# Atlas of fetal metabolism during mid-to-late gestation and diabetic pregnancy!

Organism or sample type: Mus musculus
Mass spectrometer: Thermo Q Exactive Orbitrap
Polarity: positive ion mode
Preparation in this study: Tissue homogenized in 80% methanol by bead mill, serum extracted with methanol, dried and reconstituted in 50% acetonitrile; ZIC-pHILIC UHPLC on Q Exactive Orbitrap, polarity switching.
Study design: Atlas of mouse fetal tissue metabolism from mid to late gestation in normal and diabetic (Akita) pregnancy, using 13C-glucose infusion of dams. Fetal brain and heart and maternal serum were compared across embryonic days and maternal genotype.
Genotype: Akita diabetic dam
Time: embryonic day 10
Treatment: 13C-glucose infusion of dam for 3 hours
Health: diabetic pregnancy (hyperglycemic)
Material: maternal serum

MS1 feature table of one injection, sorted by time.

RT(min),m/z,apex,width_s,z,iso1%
5.54,487.1766,3.2e4,25,-,-
5.54,399.3566,3.1e4,22,-,-
5.54,497.2007,3.0e4,22,-,-
5.54,408.1069,2.8e4,15,-,-
5.54,196.0964,2.7e4,22,-,-
5.54,667.0847,2.7e4,25,-,-
5.54,183.1012,2.3e4,31,-,-
5.54,223.1001,2.2e4,25,-,-
5.54,806.5660,2.2e4,50,-,-
5.60,124.0867,2.5e5,44,-,-
5.60,164.0735,1.6e5,25,-,-
5.60,212.0744,6.9e4,28,-,-
5.60,130.1248,6.5e4,12,-,-
5.60,339.1752,6.1e4,22,-,-
5.60,170.0843,5.7e4,34,-,-
5.60,170.0690,5.6e4,34,-,-
5.60,147.0470,5.4e4,25,-,-
5.60,130.0809,5.0e4,12,-,-
5.60,216.1223,4.8e4,47,-,-
5.60,130.0911,4.7e4,19,-,-
5.60,338.1636,4.2e4,54,-,-
5.60,130.1588,4.2e4,25,-,-
5.60,130.0903,3.9e4,19,-,-
5.60,304.1491,3.6e4,19,-,-
5.60,368.2165,3.2e4,25,-,-
5.60,129.1021,3.1e4,19,-,-
5.60,131.0824,2.8e4,40,-,-
5.60,127.0500,2.7e4,28,-,-
5.60,238.0737,2.6e4,19,-,-
5.60,421.1070,2.6e4,18,-,-
5.60,104.0989,2.2e4,50,-,-
5.60,196.0799,2.2e4,44,-,-
5.60,295.0769,1.7e4,19,-,-
5.60,456.1023,1.7e4,16,-,-
5.65,118.0520,3.4e5,22,-,-
5.65,341.1728,3.0e5,25,1,15
5.65,118.0906,2.2e5,28,1,10
5.65,118.0818,2.1e5,28,-,-
5.65,118.0827,1.5e5,25,-,-
5.65,272.0883,1.0e5,19,-,-
5.65,118.0918,1.0e5,22,-,-
5.65,171.0893,9.0e4,34,-,-
5.65,84.0812,7.6e4,25,-,-
5.65,245.0153,7.0e4,40,-,-
5.65,245.0760,4.9e4,28,-,-
5.65,284.0884,3.7e4,12,-,-
5.65,404.9838,3.0e4,37,-,-
5.65,831.3176,2.7e4,32,-,-
5.65,100.0395,2.4e4,22,-,-
5.65,196.0632,2.3e4,16,-,-
5.65,538.0942,2.3e4,37,-,-
5.65,119.0753,1.9e4,16,-,-
5.70,118.1008,3.4e5,15,1,6
5.70,733.2530,2.7e5,28,1,45
5.70,240.1082,1.5e5,25,-,-
5.70,155.0099,1.1e5,28,-,-
5.70,212.1774,1.0e5,63,-,-
5.70,170.1170,7.5e4,34,-,-
5.70,172.0364,6.8e4,25,-,-
5.70,130.0466,6.8e4,22,-,-
5.70,170.0325,5.9e4,31,-,-
5.70,170.1520,4.2e4,32,-,-
5.70,130.1264,3.7e4,19,-,-
5.70,923.3509,3.6e4,28,3,123
5.70,187.1072,3.3e4,19,-,-
5.70,745.2521,2.7e4,19,-,-
5.70,831.4160,2.7e4,25,-,-
5.70,188.0912,2.5e4,38,-,-
5.70,300.1906,2.4e4,16,-,-
5.70,478.1450,1.9e4,12,-,-
5.70,188.1025,1.5e4,16,-,-
5.70,112.0756,1.3e4,28,-,-
5.75,267.0577,1.7e5,22,-,-
5.75,166.0719,1.4e5,25,-,-
5.75,170.0671,6.7e4,41,-,-
5.75,482.1532,5.9e4,28,-,-
5.75,170.0343,4.9e4,25,-,-
5.75,192.1225,3.1e4,25,-,-
5.75,162.0496,2.8e4,16,-,-
5.75,180.0320,1.8e4,39,-,-
5.80,316.1144,1.1e5,22,-,-
5.80,170.1493,4.6e4,13,-,-
5.80,227.1221,3.4e4,23,-,-
5.80,381.1785,3.2e4,32,-,-
5.80,276.1255,2.9e4,28,-,-
5.80,236.1485,2.8e4,22,-,-
5.80,176.9918,2.7e4,25,-,-
5.80,222.1080,2.2e4,15,-,-
5.80,334.1847,2.1e4,25,-,-
5.80,192.0738,2.0e4,22,-,-
5.80,201.1592,1.5e4,22,-,-
5.85,250.1387,1.2e5,19,-,-
5.85,337.1591,9.0e4,32,-,-
5.85,173.0916,7.9e4,35,-,-
5.85,245.1486,4.4e4,19,-,-
5.85,923.4634,4.1e4,25,3,89
5.85,117.0400,3.8e4,26,-,-
5.85,270.0728,3.7e4,13,-,-
5.85,170.1008,3.4e4,32,-,-
5.85,435.1990,3.3e4,26,-,-
